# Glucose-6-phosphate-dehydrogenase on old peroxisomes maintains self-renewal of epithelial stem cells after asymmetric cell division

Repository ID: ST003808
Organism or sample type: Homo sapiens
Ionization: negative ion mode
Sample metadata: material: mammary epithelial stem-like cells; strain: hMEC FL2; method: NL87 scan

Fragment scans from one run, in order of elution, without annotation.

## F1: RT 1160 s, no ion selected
704.5000 = 721, 744.3000 = 722, 805.8000 = 723, 848.5000 = 719, 849.5000 = 719, 862.2000 = 719, 865.9000 = 719, 890.3000 = 999, 908.4000 = 722, 911.1000 = 721

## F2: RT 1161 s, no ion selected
702.1000 = 864, 719.5000 = 863, 725.8000 = 880, 748.5000 = 863, 764.5000 = 864, 805.5000 = 999, 853.5000 = 912, 886.1000 = 869, 890.0000 = 864, 896.0000 = 866

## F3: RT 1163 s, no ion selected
713.5000 = 998, 723.6000 = 993, 756.1000 = 999, 760.0000 = 994, 782.4000 = 995, 792.3000 = 994, 828.8000 = 999, 861.2000 = 994, 865.1000 = 994, 913.8000 = 995

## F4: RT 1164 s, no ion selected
742.1000 = 838, 752.1000 = 838, 758.5000 = 834, 767.4000 = 837, 771.2000 = 843, 807.4000 = 835, 848.0000 = 999, 864.8000 = 837, 880.0000 = 836, 909.9000 = 835

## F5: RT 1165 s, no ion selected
717.3000 = 759, 733.6000 = 761, 750.0000 = 763, 753.7000 = 999, 762.4000 = 758, 795.1000 = 759, 831.4000 = 758, 900.2000 = 761, 901.3000 = 759, 907.7000 = 759

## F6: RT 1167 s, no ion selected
701.2000 = 787, 721.4000 = 788, 737.5000 = 789, 757.7000 = 788, 780.1000 = 789, 810.2000 = 787, 816.6000 = 999, 842.6000 = 787, 849.1000 = 789, 879.1000 = 788

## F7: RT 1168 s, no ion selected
706.1000 = 594, 755.0000 = 595, 805.2000 = 595, 808.8000 = 595, 842.8000 = 999, 845.1000 = 594, 857.8000 = 595, 870.4000 = 595, 881.4000 = 594, 897.8000 = 594

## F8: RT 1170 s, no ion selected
704.4000 = 923, 705.7000 = 999, 710.9000 = 925, 714.7000 = 921, 750.9000 = 920, 764.6000 = 921, 779.9000 = 924, 787.3000 = 920, 789.8000 = 920, 796.1000 = 921

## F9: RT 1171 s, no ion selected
709.4000 = 993, 758.2000 = 997, 764.6000 = 993, 794.5000 = 993, 800.9000 = 994, 834.7000 = 994, 850.9000 = 995, 853.5000 = 993, 867.3000 = 999, 873.4000 = 993

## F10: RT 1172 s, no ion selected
710.4000 = 984, 793.2000 = 977, 796.8000 = 981, 799.2000 = 974, 809.5000 = 976, 832.9000 = 999, 842.0000 = 976, 845.8000 = 974, 914.8000 = 974, 918.4000 = 976

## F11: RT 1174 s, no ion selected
705.2000 = 833, 737.8000 = 999, 771.6000 = 834, 784.2000 = 833, 790.6000 = 833, 808.0000 = 836, 817.0000 = 840, 820.8000 = 833, 909.6000 = 834, 915.8000 = 836

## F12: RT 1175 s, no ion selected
752.9000 = 695, 754.2000 = 999, 759.3000 = 699, 795.5000 = 693, 797.8000 = 719, 855.5000 = 693, 874.4000 = 700, 891.8000 = 693, 900.7000 = 697, 910.7000 = 692

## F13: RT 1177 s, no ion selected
708.1000 = 995, 718.0000 = 994, 724.5000 = 995, 725.4000 = 994, 761.8000 = 994, 790.9000 = 997, 823.3000 = 994, 843.3000 = 996, 859.4000 = 999, 883.2000 = 994

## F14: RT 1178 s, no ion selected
726.0000 = 988, 735.9000 = 988, 753.4000 = 991, 762.2000 = 989, 766.1000 = 991, 782.5000 = 993, 786.0000 = 999, 792.3000 = 989, 804.9000 = 994, 877.3000 = 988

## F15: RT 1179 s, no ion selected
722.0000 = 678, 777.4000 = 679, 793.7000 = 681, 836.2000 = 679, 869.8000 = 680, 886.2000 = 680, 889.7000 = 999, 895.1000 = 678, 905.1000 = 680, 911.5000 = 678

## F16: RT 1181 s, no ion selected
729.0000 = 967, 732.8000 = 970, 738.8000 = 968, 751.1000 = 999, 805.2000 = 972, 818.7000 = 966, 825.1000 = 971, 861.3000 = 969, 910.3000 = 966, 916.5000 = 971

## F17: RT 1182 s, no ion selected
711.3000 = 650, 721.0000 = 999, 780.4000 = 653, 784.0000 = 653, 809.3000 = 650, 835.5000 = 653, 846.5000 = 650, 853.1000 = 652, 889.2000 = 652, 902.0000 = 651

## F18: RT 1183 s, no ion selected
705.5000 = 990, 722.9000 = 989, 761.7000 = 994, 768.0000 = 996, 804.2000 = 999, 850.5000 = 990, 860.6000 = 990, 876.7000 = 993, 909.4000 = 993, 913.2000 = 994

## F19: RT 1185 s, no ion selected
708.1000 = 939, 710.9000 = 946, 715.4000 = 999, 733.5000 = 939, 759.7000 = 943, 767.1000 = 939, 795.9000 = 939, 813.3000 = 939, 819.7000 = 938, 852.2000 = 940

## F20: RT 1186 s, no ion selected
702.2000 = 608, 718.4000 = 609, 752.6000 = 948, 789.5000 = 999, 813.6000 = 609, 823.6000 = 608, 840.0000 = 611, 849.9000 = 612, 876.3000 = 608, 896.6000 = 716

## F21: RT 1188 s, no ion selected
750.5000 = 704, 788.3000 = 999, 796.5000 = 703, 805.4000 = 705, 831.6000 = 702, 835.5000 = 702, 841.5000 = 702, 847.9000 = 708, 877.7000 = 704, 907.8000 = 707

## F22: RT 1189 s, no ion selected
701.6000 = 739, 735.3000 = 742, 747.8000 = 740, 773.9000 = 740, 788.2000 = 999, 810.2000 = 739, 826.4000 = 737, 843.9000 = 737, 872.5000 = 737, 916.1000 = 739

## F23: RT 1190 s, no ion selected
703.9000 = 989, 707.5000 = 990, 716.4000 = 999, 742.6000 = 993, 795.1000 = 989, 851.1000 = 992, 867.4000 = 996, 877.2000 = 990, 881.1000 = 991, 913.4000 = 991

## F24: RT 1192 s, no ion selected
704.4000 = 991, 708.3000 = 990, 710.8000 = 989, 740.6000 = 991, 774.4000 = 989, 797.2000 = 991, 819.5000 = 993, 835.8000 = 989, 853.3000 = 999, 919.2000 = 989

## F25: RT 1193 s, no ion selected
703.5000 = 991, 722.3000 = 990, 758.6000 = 991, 762.2000 = 990, 791.3000 = 990, 802.2000 = 989, 807.5000 = 993, 881.1000 = 997, 893.9000 = 990, 919.7000 = 999

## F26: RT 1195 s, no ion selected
743.8000 = 611, 760.0000 = 612, 763.9000 = 614, 796.3000 = 612, 850.0000 = 612, 862.6000 = 613, 869.1000 = 613, 875.2000 = 653, 905.0000 = 999, 907.8000 = 616

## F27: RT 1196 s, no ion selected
712.3000 = 845, 726.1000 = 848, 728.6000 = 848, 735.0000 = 852, 744.9000 = 856, 793.7000 = 934, 818.7000 = 846, 857.0000 = 999, 866.6000 = 851, 896.7000 = 848

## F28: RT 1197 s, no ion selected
703.7000 = 819, 720.0000 = 819, 756.3000 = 821, 788.6000 = 999, 789.5000 = 942, 809.9000 = 819, 822.7000 = 821, 828.9000 = 819, 842.6000 = 819, 888.8000 = 820

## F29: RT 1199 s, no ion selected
712.3000 = 854, 753.0000 = 999, 784.9000 = 861, 791.2000 = 853, 803.8000 = 854, 827.4000 = 856, 850.2000 = 857, 872.4000 = 946, 886.6000 = 856, 907.0000 = 951

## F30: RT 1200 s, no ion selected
715.1000 = 823, 727.3000 = 619, 760.3000 = 999, 774.4000 = 731, 781.6000 = 625, 836.1000 = 620, 838.6000 = 660, 844.7000 = 883, 867.2000 = 635, 913.0000 = 689
